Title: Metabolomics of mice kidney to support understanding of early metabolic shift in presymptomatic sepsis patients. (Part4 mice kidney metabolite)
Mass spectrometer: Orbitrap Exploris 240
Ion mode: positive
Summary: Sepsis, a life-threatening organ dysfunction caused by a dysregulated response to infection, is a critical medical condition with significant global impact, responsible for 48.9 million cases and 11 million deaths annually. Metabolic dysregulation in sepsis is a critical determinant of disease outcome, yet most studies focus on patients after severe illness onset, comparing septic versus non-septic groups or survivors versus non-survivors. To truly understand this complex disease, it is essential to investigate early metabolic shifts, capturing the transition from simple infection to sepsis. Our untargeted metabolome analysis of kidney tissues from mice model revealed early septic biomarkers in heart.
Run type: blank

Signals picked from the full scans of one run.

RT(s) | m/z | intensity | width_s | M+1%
13 | 133.959 | 5.4e4 | 7 | -
13 | 100.932 | 5.3e4 | 9 | -
13 | 296.899 | 4.9e4 | 6 | -
13 | 422.804 | 3.5e4 | 52 | -
13 | 378.813 | 3.4e4 | 6 | -
13 | 151.969 | 3.3e4 | 8 | -
13 | 280.888 | 3.2e4 | 9 | -
13 | 190.988 | 3.1e4 | 21 | -
13 | 146.974 | 3.0e4 | 11 | -
13 | 267.896 | 2.6e4 | 45 | -
14 | 191.972 | 4.3e5 | 34 | -
14 | 73.969 | 3.3e5 | 72 | -
14 | 115.963 | 1.3e5 | 78 | -
14 | 103.979 | 9.5e4 | 13 | -
14 | 173.961 | 8.7e4 | 11 | -
14 | 308.900 | 8.5e4 | 57 | -
14 | 464.723 | 6.6e4 | 9 | -
14 | 144.983 | 6.2e4 | 6 | -
14 | 148.973 | 6.1e4 | 9 | -
14 | 159.982 | 6.0e4 | 9 | -
14 | 118.959 | 5.4e4 | 72 | -
14 | 205.988 | 5.1e4 | 10 | -
14 | 398.805 | 4.7e4 | 44 | -
14 | 261.893 | 4.6e4 | 10 | -
14 | 192.972 | 4.4e4 | 10 | -
14 | 295.892 | 4.1e4 | 52 | -
14 | 127.956 | 3.3e4 | 8 | -
14 | 295.928 | 2.7e4 | 6 | -
14 | 258.901 | 8.9e4 | 41 | -
14 | 281.912 | 6.9e4 | 14 | -
14 | 145.953 | 5.6e4 | 11 | -
14 | 363.790 | 5.3e4 | 52 | -
14 | 177.993 | 3.7e4 | 9 | -
14 | 283.900 | 2.7e4 | 9 | -
15 | 418.811 | 1.1e5 | 51 | -
15 | 167.972 | 2.8e4 | 27 | -
16 | 416.816 | 3.2e4 | 37 | -
16 | 432.820 | 6.4e4 | 38 | -
17 | 400.801 | 1.7e5 | 51 | 18
17 | 399.804 | 3.3e4 | 52 | -
18 | 157.018 | 8.0e4 | 30 | -
19 | 114.066 | 1.4e5 | 43 | -
19 | 429.824 | 9.2e4 | 39 | -
21 | 433.818 | 5.5e4 | 37 | -
22 | 430.823 | 5.7e4 | 37 | -
22 | 271.227 | 2.6e4 | 80 | -
23 | 431.819 | 3.2e5 | 40 | -
23 | 161.010 | 5.7e4 | 33 | -
25 | 480.836 | 8.5e4 | 47 | -
26 | 463.827 | 4.6e4 | 47 | -
27 | 481.818 | 4.3e4 | 54 | -
27 | 257.917 | 3.2e4 | 48 | -
29 | 85.048 | 2.7e4 | 79 | -
31 | 505.831 | 4.2e4 | 45 | -
33 | 420.810 | 2.8e4 | 49 | -
36 | 84.044 | 4.4e5 | 205 | -
40 | 462.825 | 2.2e5 | 47 | -
40 | 172.992 | 1.7e5 | 49 | -
42 | 460.830 | 5.8e4 | 46 | -
42 | 464.826 | 3.5e4 | 48 | -
43 | 154.982 | 4.5e4 | 50 | -
46 | 90.971 | 1.1e5 | 50 | -
46 | 463.808 | 5.4e4 | 45 | -
48 | 336.803 | 4.2e4 | 56 | -
48 | 470.812 | 4.8e4 | 53 | -
48 | 461.830 | 3.4e4 | 44 | -
49 | 118.966 | 1.3e5 | 52 | -
50 | 484.828 | 8.8e4 | 53 | -
50 | 482.836 | 4.7e4 | 46 | -
51 | 294.908 | 3.0e4 | 57 | -
54 | 314.314 | 3.4e4 | 65 | -
55 | 129.139 | 1.0e5 | 4 | -
57 | 467.802 | 4.3e4 | 54 | -
57 | 488.822 | 2.6e4 | 53 | -
58 | 160.181 | 3.7e4 | 7 | -
60 | 446.853 | 3.4e4 | 4 | -
61 | 248.901 | 3.3e5 | 4 | -
61 | 148.976 | 2.9e5 | 4 | -
61 | 102.970 | 2.3e5 | 3 | -
61 | 130.965 | 2.0e5 | 3 | -
61 | 120.957 | 1.1e5 | 3 | -
61 | 116.986 | 1.1e5 | 3 | -
61 | 230.890 | 8.9e4 | 4 | -
61 | 232.928 | 8.8e4 | 3 | -
61 | 137.970 | 8.7e4 | 73 | -
61 | 266.911 | 6.1e4 | 4 | -
61 | 120.981 | 5.3e4 | 3 | -
61 | 134.996 | 4.8e4 | 3 | -
61 | 138.967 | 4.5e4 | 2 | -
61 | 166.987 | 4.3e4 | 4 | -
61 | 139.965 | 3.9e4 | 30 | -
61 | 266.887 | 3.8e4 | 3 | -
61 | 247.916 | 3.5e4 | 4 | -
61 | 376.820 | 3.4e4 | 4 | -
61 | 506.778 | 3.0e4 | 3 | -
61 | 88.952 | 3.0e4 | 4 | -
61 | 76.967 | 3.0e4 | 3 | -
61 | 394.831 | 3.0e4 | 6 | -
62 | 231.218 | 4.1e4 | 4 | -
65 | 115.037 | 5.5e4 | 3 | -
65 | 189.073 | 5.1e4 | 4 | -
65 | 314.850 | 3.6e4 | 4 | -
66 | 135.969 | 4.3e5 | 38 | -
66 | 107.974 | 5.2e4 | 49 | -
67 | 271.871 | 3.6e4 | 4 | -
68 | 213.207 | 1.4e5 | 7 | -
68 | 482.836 | 5.6e4 | 16 | -
68 | 144.997 | 5.0e4 | 60 | -
68 | 330.337 | 3.1e4 | 63 | -
68 | 144.013 | 3.1e4 | 13 | -
68 | 253.860 | 2.7e4 | 4 | -
69 | 481.819 | 3.9e4 | 16 | -
69 | 245.234 | 3.4e4 | 5 | -
70 | 480.836 | 8.8e4 | 16 | 16
70 | 460.830 | 6.0e4 | 16 | -
70 | 463.827 | 4.3e4 | 16 | -
71 | 400.800 | 9.7e4 | 16 | 20
71 | 463.809 | 8.1e4 | 16 | -
71 | 461.830 | 3.4e4 | 16 | -
71 | 481.725 | 3.1e4 | 14 | -
71 | 177.972 | 2.8e4 | 38 | -
73 | 107.086 | 1.2e5 | 5 | -
73 | 157.170 | 8.7e4 | 3 | -
73 | 252.144 | 4.2e4 | 21 | -
74 | 135.081 | 3.2e5 | 3 | -
74 | 152.086 | 8.9e4 | 3 | -
74 | 253.017 | 8.6e4 | 3 | -
74 | 88.069 | 6.2e4 | 3 | -
74 | 106.086 | 5.8e4 | 4 | -
74 | 89.076 | 4.1e4 | 3 | -
74 | 134.075 | 2.9e4 | 3 | -
77 | 136.953 | 7.5e4 | 19 | -
77 | 90.948 | 7.4e4 | 50 | -
77 | 164.948 | 5.7e4 | 43 | -
77 | 136.986 | 4.8e4 | 70 | -
77 | 121.105 | 4.1e4 | 3 | -
77 | 104.107 | 3.1e4 | 4 | -
77 | 176.972 | 2.4e5 | 235 | -
77 | 87.968 | 5.4e4 | 72 | -
77 | 150.112 | 3.8e4 | 5 | -
78 | 322.879 | 5.3e4 | 43 | -
80 | 181.951 | 3.7e4 | 16 | -
80 | 133.974 | 3.0e4 | 72 | -
80 | 180.967 | 2.8e4 | 16 | -
83 | 257.248 | 2.3e5 | 269 | -
83 | 72.961 | 1.2e5 | 5 | -
84 | 73.969 | 4.3e5 | 6 | -
84 | 85.028 | 3.9e5 | 3 | -
84 | 68.130 | 3.0e5 | 3 | -
84 | 66.115 | 2.0e5 | 4 | -
84 | 68.129 | 1.9e5 | 4 | -
84 | 252.897 | 1.1e5 | 16 | -
84 | 203.086 | 3.6e5 | 4 | -
84 | 193.151 | 1.6e5 | 4 | -
84 | 72.937 | 1.2e5 | 61 | -
84 | 127.050 | 1.1e5 | 27 | -
84 | 318.792 | 7.4e4 | 179 | -
85 | 118.943 | 1.6e5 | 38 | -
85 | 418.811 | 1.0e5 | 12 | -
86 | 114.066 | 1.5e5 | 39 | -
86 | 124.039 | 3.9e4 | 51 | -
86 | 256.263 | 2.9e4 | 4 | -
88 | 385.136 | 3.2e4 | 16 | -
88 | 252.144 | 1.1e5 | 4 | -
90 | 213.207 | 6.0e4 | 58 | -
91 | 280.905 | 3.2e4 | 21 | -
91 | 98.980 | 3.2e4 | 151 | -
91 | 258.251 | 3.0e4 | 217 | -
93 | 175.988 | 5.0e4 | 27 | -
94 | 462.825 | 4.3e5 | 4 | 20
94 | 73.969 | 2.6e5 | 151 | -
94 | 252.144 | 2.4e5 | 3 | -
94 | 163.940 | 2.1e5 | 4 | -
94 | 177.956 | 2.0e5 | 19 | -
94 | 96.044 | 1.7e5 | 172 | -
94 | 484.828 | 1.6e5 | 6 | 15
94 | 134.961 | 1.6e5 | 28 | -
94 | 480.836 | 1.4e5 | 11 | 17
94 | 114.066 | 1.3e5 | 7 | -
94 | 463.809 | 1.2e5 | 3 | -
94 | 470.812 | 1.2e5 | 4 | -
94 | 112.050 | 1.1e5 | 4 | -
94 | 460.830 | 1.1e5 | 5 | -
94 | 400.800 | 1.0e5 | 97 | 17
94 | 181.951 | 7.7e4 | 5 | -
94 | 467.802 | 7.0e4 | 7 | -
94 | 488.823 | 7.0e4 | 4 | -
94 | 485.811 | 6.8e4 | 7 | -
94 | 481.819 | 6.5e4 | 10 | -
94 | 322.879 | 6.3e4 | 33 | -
94 | 505.831 | 6.2e4 | 11 | -
94 | 162.112 | 6.0e4 | 50 | -
94 | 148.097 | 6.0e4 | 156 | -
94 | 180.967 | 6.0e4 | 4 | -
94 | 158.962 | 5.9e4 | 32 | -
94 | 461.830 | 5.6e4 | 4 | -
94 | 445.798 | 5.4e4 | 5 | -
94 | 94.065 | 5.0e4 | 4 | -
94 | 279.884 | 4.8e4 | 3 | -
94 | 144.102 | 4.5e4 | 5 | -
94 | 309.871 | 4.5e4 | 4 | -
94 | 471.796 | 4.2e4 | 4 | -
94 | 294.884 | 4.2e4 | 23 | -
94 | 281.876 | 4.2e4 | 10 | -
94 | 389.808 | 4.0e4 | 9 | -
94 | 217.082 | 3.8e4 | 2 | -
94 | 422.804 | 3.5e4 | 154 | -
94 | 228.967 | 3.5e4 | 4 | -
94 | 158.977 | 3.1e4 | 9 | -
94 | 466.819 | 3.1e4 | 5 | -
94 | 135.945 | 2.9e4 | 4 | -
94 | 408.787 | 2.8e4 | 4 | -
94 | 465.807 | 2.8e4 | 4 | -
94 | 461.812 | 2.7e4 | 8 | -
94 | 509.721 | 2.7e4 | 4 | -
94 | 123.055 | 2.5e5 | 12 | -
94 | 172.992 | 1.7e5 | 30 | -
94 | 146.937 | 5.7e4 | 36 | -
94 | 121.954 | 5.3e4 | 298 | -
94 | 170.081 | 5.2e4 | 63 | -
94 | 154.982 | 3.6e4 | 31 | -
94 | 144.997 | 3.6e4 | 25 | -
94 | 488.158 | 2.8e4 | 10 | 57
95 | 166.050 | 4.9e4 | 120 | -
96 | 114.066 | 1.2e5 | 23 | -
96 | 103.050 | 4.5e4 | 29 | -
96 | 169.097 | 4.1e4 | 5 | -
97 | 365.106 | 3.1e4 | 4 | -
101 | 96.982 | 6.1e4 | 154 | -
102 | 265.889 | 4.4e4 | 155 | -
102 | 139.965 | 2.7e4 | 47 | -
110 | 123.055 | 2.4e5 | 9 | -
111 | 114.091 | 2.8e5 | 44 | -
111 | 254.139 | 4.1e4 | 12 | -
111 | 429.824 | 2.6e4 | 19 | -
112 | 381.800 | 5.2e4 | 154 | -
112 | 295.892 | 4.0e4 | 46 | -
112 | 88.968 | 4.0e4 | 25 | -
112 | 192.972 | 2.7e4 | 43 | -
113 | 167.091 | 2.9e5 | 20 | 7
113 | 163.977 | 3.2e4 | 30 | -
113 | 258.901 | 2.6e4 | 50 | -
114 | 114.091 | 2.6e5 | 4 | -
114 | 123.055 | 2.4e5 | 5 | -
114 | 159.013 | 1.1e5 | 40 | -
114 | 431.818 | 9.3e4 | 39 | 21
114 | 119.070 | 3.1e4 | 13 | -
115 | 149.961 | 3.6e4 | 63 | -
116 | 189.073 | 1.8e5 | 15 | 8
116 | 75.044 | 4.3e4 | 16 | -
117 | 150.969 | 1.7e5 | 52 | -
117 | 322.916 | 3.4e4 | 45 | -
118 | 132.958 | 2.6e5 | 48 | -
118 | 149.081 | 3.2e4 | 19 | -
121 | 104.963 | 7.6e4 | 52 | -
127 | 294.920 | 3.0e4 | 77 | -
129 | 146.118 | 3.2e5 | 4 | 7
134 | 141.959 | 3.0e5 | 7 | -
134 | 159.969 | 1.4e5 | 7 | -
134 | 113.964 | 1.0e5 | 7 | -
134 | 131.975 | 3.0e4 | 13 | -
134 | 200.972 | 2.8e4 | 6 | -
135 | 120.982 | 3.0e4 | 7 | -
136 | 185.185 | 8.2e4 | 5 | -
150 | 152.107 | 3.7e4 | 45 | -
151 | 107.974 | 5.3e4 | 124 | -
151 | 97.966 | 3.9e4 | 120 | -
158 | 130.050 | 3.7e4 | 11 | -
161 | 133.974 | 2.9e4 | 154 | -
164 | 116.962 | 3.9e4 | 184 | -
170 | 261.894 | 3.5e4 | 154 | -
176 | 192.159 | 5.1e4 | 5 | -
192 | 164.948 | 6.3e4 | 155 | -
193 | 114.066 | 1.3e5 | 71 | -
198 | 118.959 | 4.3e4 | 189 | -
201 | 139.965 | 3.8e4 | 104 | -
203 | 114.091 | 2.4e5 | 17 | -
207 | 464.723 | 5.4e4 | 154 | -
212 | 152.057 | 3.5e4 | 7 | -
219 | 177.972 | 2.6e4 | 150 | -
224 | 336.803 | 5.0e4 | 155 | -
225 | 481.725 | 3.3e4 | 124 | -
225 | 266.873 | 2.7e4 | 154 | -
226 | 114.091 | 2.4e5 | 29 | -
227 | 262.878 | 4.4e4 | 154 | -
231 | 119.959 | 1.1e5 | 114 | -
231 | 137.970 | 8.0e4 | 169 | -
231 | 136.953 | 7.1e4 | 116 | -
231 | 181.951 | 3.5e4 | 108 | -
233 | 87.968 | 5.1e4 | 169 | -
234 | 313.310 | 1.8e5 | 318 | -
235 | 80.049 | 4.5e5 | 65 | -
237 | 90.948 | 7.8e4 | 135 | -
238 | 134.961 | 8.0e4 | 113 | -
239 | 95.153 | 2.2e5 | 2 | -
240 | 97.162 | 3.0e5 | 2 | -
241 | 359.041 | 7.7e4 | 6 | -
241 | 487.945 | 4.6e4 | 7 | -
241 | 240.094 | 4.2e4 | 6 | -
241 | 159.946 | 3.9e4 | 101 | -
241 | 260.100 | 3.7e4 | 5 | -
241 | 73.969 | 3.3e5 | 7 | -
241 | 477.391 | 2.3e5 | 4 | -
241 | 337.241 | 1.7e5 | 3 | -
241 | 478.398 | 1.6e5 | 3 | 25
241 | 383.247 | 1.2e5 | 5 | 27
241 | 532.317 | 9.8e4 | 3 | 58
241 | 618.548 | 9.1e4 | 4 | 33
241 | 382.239 | 9.0e4 | 5 | -
241 | 447.266 | 8.6e4 | 5 | 18
241 | 287.087 | 6.8e4 | 6 | -
241 | 483.172 | 6.5e4 | 5 | -
241 | 673.475 | 4.6e4 | 3 | -
241 | 283.093 | 4.4e4 | 5 | -
241 | 718.473 | 4.2e4 | 3 | -
241 | 273.108 | 3.6e4 | 6 | -
241 | 434.779 | 3.5e4 | 3 | -
241 | 373.218 | 3.3e4 | 5 | -
241 | 308.249 | 3.0e4 | 5 | -
241 | 264.071 | 2.9e4 | 7 | -
241 | 665.487 | 2.8e4 | 2 | -
241 | 462.426 | 2.6e4 | 3 | -
242 | 164.147 | 1.2e5 | 5 | -
242 | 476.385 | 8.5e4 | 4 | -
242 | 813.625 | 7.8e4 | 3 | 59
242 | 531.815 | 7.7e4 | 3 | -
242 | 360.025 | 7.4e4 | 6 | -
242 | 504.855 | 5.4e4 | 3 | 94
242 | 617.541 | 5.2e4 | 4 | -
242 | 531.314 | 4.7e4 | 3 | -
242 | 336.235 | 4.6e4 | 4 | -
242 | 812.619 | 4.3e4 | 3 | -
242 | 515.845 | 4.3e4 | 3 | 63
242 | 578.324 | 4.1e4 | 4 | 28
242 | 259.092 | 4.0e4 | 6 | -
242 | 530.814 | 3.5e4 | 3 | -
242 | 381.233 | 2.7e4 | 5 | -
242 | 339.242 | 2.7e4 | 3 | -
243 | 241.083 | 1.1e5 | 6 | -
243 | 221.113 | 2.8e4 | 9 | -
243 | 446.259 | 2.7e4 | 6 | -
244 | 140.152 | 3.2e5 | 5 | -
244 | 94.147 | 2.1e5 | 3 | -
246 | 252.144 | 9.4e4 | 21 | -
246 | 139.146 | 4.5e4 | 5 | -
246 | 93.140 | 2.8e4 | 6 | -
246 | 114.091 | 2.2e5 | 6 | -
248 | 115.963 | 7.9e4 | 69 | -
248 | 136.986 | 4.5e4 | 192 | -
250 | 162.956 | 2.1e5 | 123 | -
250 | 96.982 | 4.5e4 | 42 | -
250 | 81.954 | 3.9e4 | 66 | -
250 | 180.967 | 2.9e4 | 14 | -
250 | 169.097 | 2.7e4 | 19 | -
251 | 114.066 | 1.3e5 | 13 | -
251 | 90.971 | 1.2e5 | 36 | -
251 | 484.828 | 1.1e5 | 31 | -
251 | 163.940 | 8.4e4 | 109 | -
251 | 94.065 | 4.6e4 | 9 | -
251 | 294.908 | 3.5e4 | 38 | -
251 | 463.808 | 3.4e4 | 12 | -
251 | 460.830 | 2.7e4 | 19 | -
252 | 462.825 | 1.0e5 | 14 | 19
252 | 79.956 | 9.2e4 | 69 | -
252 | 470.812 | 6.1e4 | 23 | -
252 | 363.790 | 6.1e4 | 85 | -
252 | 467.801 | 5.6e4 | 39 | -
252 | 480.836 | 3.9e4 | 21 | -
252 | 482.834 | 3.6e4 | 13 | -
252 | 488.822 | 3.3e4 | 38 | -
252 | 73.969 | 2.4e5 | 9 | -
254 | 84.044 | 2.7e5 | 17 | -
254 | 178.123 | 3.9e4 | 10 | -
254 | 237.221 | 3.1e4 | 243 | -
254 | 400.801 | 4.3e4 | 45 | -
254 | 330.337 | 3.6e4 | 224 | -
254 | 300.290 | 3.3e4 | 244 | -
254 | 418.811 | 3.1e4 | 37 | -
255 | 254.139 | 1.1e5 | 7 | 14
255 | 103.050 | 7.9e4 | 16 | -
255 | 381.801 | 5.5e4 | 61 | -
255 | 422.804 | 3.4e4 | 86 | -
255 | 125.032 | 2.8e4 | 15 | -
256 | 118.966 | 1.6e5 | 39 | -
257 | 148.977 | 1.6e5 | 80 | -
257 | 114.066 | 1.2e5 | 8 | -
258 | 119.959 | 1.2e5 | 158 | -
258 | 165.055 | 4.7e4 | 5 | -
258 | 324.053 | 3.6e4 | 6 | -
258 | 279.055 | 3.3e4 | 6 | -
258 | 120.058 | 3.3e4 | 6 | -
259 | 326.269 | 2.7e4 | 89 | -
259 | 84.044 | 2.9e5 | 155 | -
259 | 295.892 | 5.1e4 | 81 | -
259 | 93.055 | 4.7e4 | 14 | -
259 | 180.623 | 3.2e4 | 6 | -
259 | 101.107 | 2.9e4 | 17 | -
259 | 102.972 | 2.8e4 | 20 | -
261 | 175.036 | 4.9e4 | 244 | -
261 | 184.118 | 4.2e4 | 14 | -
